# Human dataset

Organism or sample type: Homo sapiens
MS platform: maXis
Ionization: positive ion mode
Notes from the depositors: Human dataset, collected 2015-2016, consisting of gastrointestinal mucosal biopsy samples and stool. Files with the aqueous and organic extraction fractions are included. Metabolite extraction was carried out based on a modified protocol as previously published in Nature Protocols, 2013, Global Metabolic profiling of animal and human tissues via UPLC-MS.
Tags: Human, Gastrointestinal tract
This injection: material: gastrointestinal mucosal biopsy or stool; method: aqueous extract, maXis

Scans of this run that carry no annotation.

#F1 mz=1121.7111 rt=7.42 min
strong (>30%): 326.171 120.081 136.075 314.116 183.149 794.404 315.128 1020.574 454.228 204.134 129.102 907.486 244.094 211.144 217.064 795.407 631.339 1091.607 525.265 741.330
medium (5-30%): 185.129 249.122

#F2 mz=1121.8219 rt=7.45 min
strong (>30%): 326.169 120.081 136.075 129.102 315.128 204.133 794.404 183.149 244.092 314.116 525.263 631.339 907.486 284.196 1020.569 211.144 1091.607 454.232 185.127 429.182 343.197 795.406

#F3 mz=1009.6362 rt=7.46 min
strong (>30%): 120.081 136.076 326.169 794.401 129.102 204.132 315.128 183.148 242.148 244.092 907.483 314.117 795.409 454.228 217.063
medium (5-30%): 284.197 631.339 221.128 908.490 426.268 157.133 616.179

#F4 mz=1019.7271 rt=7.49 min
strong (>30%): 129.102 185.128 120.080 315.131 136.075 204.134 326.169 244.091 794.402 130.052 201.126 907.486 286.120 320.089 230.113
medium (5-30%): 235.104 245.090 510.798 671.323 212.106 221.127 104.052

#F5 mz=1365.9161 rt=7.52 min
strong (>30%): 484.250 302.080 415.163 433.173 644.283 320.091 562.214 485.252 284.070
medium (5-30%): 120.080 761.313 772.339 587.258 645.282 272.171 563.217 173.128 919.403 434.178 416.167 240.096 329.144

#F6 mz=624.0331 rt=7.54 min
strong (>30%): 622.029
medium (5-30%): 540.006
weak (<5%): 477.990 558.016 393.970 455.986 475.993 331.953 541.006 413.976 624.033

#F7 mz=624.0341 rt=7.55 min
strong (>30%): 622.029
medium (5-30%): 540.005 477.988
weak (<5%): 393.969 558.016 475.991 455.985 624.032 331.953 413.974 415.973

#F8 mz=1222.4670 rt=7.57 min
strong (>30%): 302.077 484.250 433.173 120.080 320.088 415.164 563.215 240.097 485.249
medium (5-30%): 761.318 284.069 645.290 644.286 136.075 258.110 284.198 562.214 772.337 110.072 129.102 321.092 201.120

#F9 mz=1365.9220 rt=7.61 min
strong (>30%): 484.250 433.173 302.080 415.164 320.091 562.216
medium (5-30%): 644.280 284.069 272.171 761.311 485.253 120.081 772.341 645.279 303.082 587.259 919.410 329.143 146.027 185.128 416.166 563.222

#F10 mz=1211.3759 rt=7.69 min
strong (>30%): 120.081 484.251 284.070 320.089 415.166 302.080 433.174 644.281 129.102 256.166 761.311 434.175 157.133 173.128 272.172
medium (5-30%): 284.196 143.116 355.226 332.201 185.159 405.178 233.061

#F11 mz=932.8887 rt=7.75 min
strong (>30%): 159.089 120.080 129.101 136.075 215.134 130.066 240.131 139.090 112.037 355.158 171.114
medium (5-30%): 230.108 185.090 311.131 167.086 259.093 797.442 470.244 100.077 101.071 299.141 187.106

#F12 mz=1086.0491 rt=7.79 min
strong (>30%): 129.103 120.079 136.075 138.056 197.135 228.132 284.156 268.132 126.053 274.127 243.132 253.099 729.383
medium (5-30%): 191.117 354.181 298.167 367.237 157.129 267.155 735.386 269.161 427.215

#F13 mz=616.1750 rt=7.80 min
strong (>30%): 616.174 557.163
medium (5-30%): 558.165 614.180
weak (<5%): 555.169 498.151 559.171 499.143 543.148 534.706 324.991 442.019 569.281 395.674 141.093 540.153 230.121 426.045 363.862 497.196 540.007 222.087

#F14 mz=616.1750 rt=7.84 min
strong (>30%): 616.175 557.162
medium (5-30%): 558.164 559.168 614.177
weak (<5%): 498.151 555.166 550.878 531.095 534.899 276.893 540.002 388.314 543.149 413.877 324.017 589.500 215.142 223.175 199.110 392.332 602.145

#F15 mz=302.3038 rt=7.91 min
strong (>30%): 302.300
medium (5-30%): 156.891 106.084 258.279 135.115 119.958 199.857 231.897 235.993 241.003 263.133 142.985 200.904 190.071 191.903 134.939 177.060 200.864 178.071 164.889 300.283 292.964

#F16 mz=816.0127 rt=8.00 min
strong (>30%): 129.102 120.081 136.076
medium (5-30%): 240.134 159.087 173.128 247.149 199.109 103.052 110.070 233.092 184.073 461.205 171.112 318.175 201.118 169.129 126.089 169.061 283.148 241.082 293.167

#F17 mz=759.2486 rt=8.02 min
strong (>30%): 129.101 159.092 120.080 136.074 110.072 184.072 130.065 173.127 170.060 226.163 318.140 226.117 244.110 145.097 258.145
medium (5-30%): 197.166 327.208 256.127 193.100 235.112 227.099 169.097

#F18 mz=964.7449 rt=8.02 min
strong (>30%): 120.081 129.101 136.077 159.091 169.132
medium (5-30%): 226.155 147.077 110.072 216.105 153.064 490.290 339.203 521.273 169.094 121.082 644.303 239.145 655.784 183.149 241.148 226.117 230.115

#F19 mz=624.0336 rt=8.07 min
strong (>30%): 622.028
medium (5-30%): 540.004 477.989 558.015
weak (<5%): 393.970 475.993 455.987 624.032 331.955 413.976

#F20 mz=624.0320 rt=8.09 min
strong (>30%): 622.029
medium (5-30%): 540.005 477.988
weak (<5%): 393.971 558.016 475.992 455.985 624.033 413.975 415.972

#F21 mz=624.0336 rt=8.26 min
strong (>30%): 622.029
medium (5-30%): 540.005 477.988
weak (<5%): 558.015 393.970 455.987 475.994 331.953 624.034 415.970 541.008 413.975

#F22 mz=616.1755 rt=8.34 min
strong (>30%): 616.175 557.157
medium (5-30%): 283.019 540.000 498.151 558.011 497.137 543.139 332.933 343.192 383.897 355.339 141.071 308.859 437.715 612.574 457.969 521.859 184.006 200.138 379.938 452.371

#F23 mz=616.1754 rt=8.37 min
strong (>30%): 616.174
medium (5-30%): 557.160 498.145 614.162 313.012 558.168 535.612 283.009 414.857 506.055 559.173 277.214 441.942 497.160 97.026 392.210 445.759 158.966 339.179 327.159 357.050 383.204

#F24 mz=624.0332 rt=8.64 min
strong (>30%): 622.029
medium (5-30%): 540.005 477.989
weak (<5%): 558.016 393.970 475.992 624.033 455.987 331.952 541.007 413.978

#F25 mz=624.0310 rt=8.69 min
strong (>30%): 622.029
medium (5-30%): 540.006
weak (<5%): 477.988 558.015 455.984 393.969 475.993 624.030 413.975 415.971

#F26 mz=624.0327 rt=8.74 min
strong (>30%): 622.029
medium (5-30%): 540.004
weak (<5%): 558.014 475.993 477.987 393.969 415.972 413.974 455.986

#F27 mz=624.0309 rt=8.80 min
strong (>30%): 622.028
medium (5-30%): 540.005 477.988
weak (<5%): 558.015 393.969 475.994 455.985 624.031 415.970

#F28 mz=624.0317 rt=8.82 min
strong (>30%): 622.029
medium (5-30%): 540.005
weak (<5%): 477.988 558.016 393.970 624.033 475.993

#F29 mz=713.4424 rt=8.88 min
strong (>30%): 713.443
medium (5-30%): 129.104 341.320
weak (<5%): 711.350 259.208 654.913 110.069 263.101 476.265 143.814 486.745 438.297 369.981 478.006 567.210 511.107 201.123 206.098 340.865 120.047 136.041 167.097

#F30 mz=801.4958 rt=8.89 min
strong (>30%): 801.496
medium (5-30%): 129.102 136.078 130.064 102.052 167.079 438.295 288.125 131.071 312.158 603.335 166.085 478.284 184.072 120.082 200.131 189.102 533.402 357.211 270.138 132.082 339.282

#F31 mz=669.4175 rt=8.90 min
strong (>30%): 622.028 669.414
medium (5-30%): 623.027 540.009
weak (<5%): 416.956 624.027 477.990 284.285 558.009 475.989 393.966 624.921 170.060 329.969 558.053 336.154 483.205 269.119 469.772 357.144 408.814 431.018

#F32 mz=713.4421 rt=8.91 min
strong (>30%): 713.443
medium (5-30%): 277.211 266.283 216.099 242.148
weak (<5%): 636.798 438.302 189.992 437.798 652.636 158.966 304.136 374.191 481.232 667.785 116.069 129.103 206.130 265.201 371.152 489.531 136.075

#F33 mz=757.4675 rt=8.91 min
strong (>30%): 757.467 184.072
medium (5-30%): 159.089 129.099 284.302 201.126 120.082 213.088 167.083 244.091 251.095 295.101 744.156 157.099 242.047 579.050 480.208 594.588 304.698 203.079 208.069 237.148

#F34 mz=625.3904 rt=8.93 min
strong (>30%): 622.028 623.031
medium (5-30%): 625.391 540.004 541.007 455.985 475.991 477.989 558.016
weak (<5%): 393.971 415.973 559.018 413.976 478.993 331.954 351.963

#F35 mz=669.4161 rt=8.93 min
strong (>30%): 622.026 669.418
medium (5-30%): 623.034 540.004 624.028 413.970
weak (<5%): 623.162 243.940 233.186 246.936 667.261 163.090 477.982 558.009 121.099 512.249 323.866 136.077 196.142 475.987 212.109 334.156

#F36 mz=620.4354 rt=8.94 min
strong (>30%): 540.005 477.988
medium (5-30%): 558.015 393.970 455.987 475.994 413.975 415.972 331.953 289.944 351.959 541.008 457.983 269.939 353.956 333.949 125.990 186.963 349.961 373.963 478.994 559.016

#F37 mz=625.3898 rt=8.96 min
strong (>30%): 622.028 623.031
medium (5-30%): 540.004 477.988 625.394
weak (<5%): 558.015 393.968 541.008 475.991 415.967 331.953 455.985

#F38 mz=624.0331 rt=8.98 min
strong (>30%): 622.029
medium (5-30%): 540.006 558.014
weak (<5%): 477.988 455.986 393.972 475.993 624.034 415.971 413.973 541.006

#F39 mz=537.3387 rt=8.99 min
strong (>30%): 537.338
medium (5-30%): 136.059 363.295 171.918 470.767 177.107 474.952 102.059 161.093 187.153 279.217 413.712 490.195 382.784 156.977 205.927 263.017 320.082 345.087 373.161 162.144 287.101

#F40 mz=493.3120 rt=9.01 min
strong (>30%): 493.316
medium (5-30%): 446.142 448.144 371.084 261.054 233.076 447.146 407.136 218.057 355.058 191.188 184.071 159.987 332.165 147.015 215.011 353.050 228.940 229.076 430.138 431.125 407.729

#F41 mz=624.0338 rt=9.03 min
strong (>30%): 622.029
medium (5-30%): 540.005 477.988
weak (<5%): 558.016 475.992 393.970 455.985 624.033 415.971 331.953

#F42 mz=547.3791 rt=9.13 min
strong (>30%): 547.380
medium (5-30%): 184.071 318.945 494.010 544.315 435.800 339.900 345.401 313.209 197.990 184.033 355.249 201.964 181.140 299.144 317.941 358.927 401.277 178.964 371.868 385.901 397.919

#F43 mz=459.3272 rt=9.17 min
strong (>30%): 459.328
medium (5-30%): 379.962 310.314 266.780 308.862 247.155 137.923 103.054 238.881 252.923 436.680 311.839 410.266 259.118 178.005 184.889 229.877 363.191 212.915 152.900 367.809 211.944

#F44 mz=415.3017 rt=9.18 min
strong (>30%): 415.304
medium (5-30%): 320.363 202.969 212.051 153.089 311.330 273.780 312.334 141.005 335.179 177.020 115.979 406.182 228.108 278.832 349.057 172.913 359.782 262.975 276.847 317.881 330.813

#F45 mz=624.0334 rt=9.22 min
strong (>30%): 622.029
medium (5-30%): 540.005 477.988
weak (<5%): 558.015 393.970 475.993 624.033 331.954 415.970 541.006 455.987

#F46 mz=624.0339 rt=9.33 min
strong (>30%): 622.029
medium (5-30%): 540.005
weak (<5%): 477.989 558.015 393.971 475.992 455.986 331.952 415.973 413.976

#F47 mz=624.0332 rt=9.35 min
strong (>30%): 622.029
medium (5-30%): 540.005 477.989
weak (<5%): 558.016 393.971 475.992 541.008 624.035 415.972 413.976 331.955 455.986 289.942

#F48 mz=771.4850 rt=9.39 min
strong (>30%): 771.482
medium (5-30%): 184.071 254.109 311.157 215.119 586.151 346.104 318.173 197.127 132.087 332.176 643.332 738.468 743.381 556.308 111.055 163.057 202.030 233.098 383.194 392.065 109.101

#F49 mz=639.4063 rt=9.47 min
strong (>30%): 639.405
medium (5-30%): 184.075 91.057 328.692 159.116 378.939 438.805 473.713 199.189 520.951 547.631 380.729 619.284 253.213 327.148 227.055 541.337 417.765 233.104 159.076 163.016 329.042

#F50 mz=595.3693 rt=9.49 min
strong (>30%): 595.370
medium (5-30%): 317.101 273.124 434.829 353.174 509.263 254.105 305.995 503.487 242.952 423.131 307.869 301.146 253.052 319.212 164.960 241.817 266.116 303.130 329.815 357.137 462.865

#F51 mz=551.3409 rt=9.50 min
strong (>30%): 551.345
medium (5-30%): 184.069 465.240 212.934
weak (<5%): 264.064 520.216 120.959 433.744 342.317 185.071 521.114 239.944 212.032 273.143 442.168 266.963 251.935 151.142 155.065 286.934 443.241 187.914

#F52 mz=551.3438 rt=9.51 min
strong (>30%): 551.341
medium (5-30%): 184.067 195.924 172.064 184.116 341.298 465.233 328.074 125.020 228.143 239.999 444.922 235.006 156.072 290.209 108.024 187.993 215.888
weak (<5%): 239.966 230.989 112.046 222.997

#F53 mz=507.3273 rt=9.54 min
strong (>30%): 507.329
medium (5-30%): 371.169 367.320 155.065 443.201 218.059 382.189 167.037 461.165 313.065 384.173 116.970 215.055 505.336 370.081 156.077 112.052 284.951 232.078 285.014
weak (<5%): 363.335 173.025

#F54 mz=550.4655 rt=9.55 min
strong (>30%): 184.072 341.303 185.073
medium (5-30%): 367.321 324.128 155.006 126.069 168.950 153.126 461.263 487.277 366.766 188.013 173.015 232.103 455.186 211.918 234.965 345.228 274.145 163.151 435.099

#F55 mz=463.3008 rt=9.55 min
strong (>30%): 463.301
medium (5-30%): 199.090 337.165 377.188 346.851 419.269 285.140
weak (<5%): 288.980 156.073 246.068 383.130 413.983 314.266 355.072 419.170 206.987 427.844 460.170 191.012 203.037 260.105 284.953

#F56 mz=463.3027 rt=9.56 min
strong (>30%): 463.300
medium (5-30%): 294.317 337.167 424.143 377.202 312.325 311.022 150.948 365.143 357.148 226.780 423.280 199.096 157.077 366.152 395.105 144.005 253.141 218.893 295.880 189.018
weak (<5%): 164.999

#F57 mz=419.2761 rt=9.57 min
strong (>30%): 419.278
medium (5-30%): 149.021 253.077 185.067 176.986 301.149 170.995 331.205 329.977 377.749 95.084 105.110 284.088 212.996 261.212 271.892 292.138 295.197 293.139 319.201 355.010 265.117

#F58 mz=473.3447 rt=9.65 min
strong (>30%): 473.344
medium (5-30%): 158.961 133.108 373.852 337.267 183.077 242.969 307.069 126.983 284.996 239.181 152.060 174.133 256.889 375.079 411.124 173.132 255.973 295.248 301.010 321.211 215.939

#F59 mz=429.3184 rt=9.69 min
strong (>30%): 429.318
medium (5-30%): 169.024 112.998 310.170 191.056 149.055 249.972 354.203 221.954 303.343 337.179 339.230 216.038 226.182 212.047 299.175 189.020 259.035 285.077
weak (<5%): 239.026 242.954 403.945

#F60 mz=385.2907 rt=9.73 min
strong (>30%): 385.291
medium (5-30%): 321.209 178.982 112.014 339.215 303.880 209.097 226.942 153.126 339.867 136.963 311.190 109.099 369.106 187.991 363.725 112.993 309.019 168.859 275.235 281.207 296.834

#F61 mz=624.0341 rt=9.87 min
strong (>30%): 622.029
medium (5-30%): 540.005
weak (<5%): 477.988 558.016 475.992 624.035 393.969 455.986 415.972

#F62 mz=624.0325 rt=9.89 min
strong (>30%): 622.029
medium (5-30%): 540.005 477.988
weak (<5%): 558.015 455.984 393.969 413.976 475.993 624.031 331.950 415.973

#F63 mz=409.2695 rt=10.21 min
strong (>30%): 113.000 169.025
medium (5-30%): 198.032 114.005 279.270 158.965 154.939 231.075 335.172 227.991 172.986 315.144 156.887 162.981 165.999 184.076 211.947 371.169 141.001 226.071 214.955 239.004
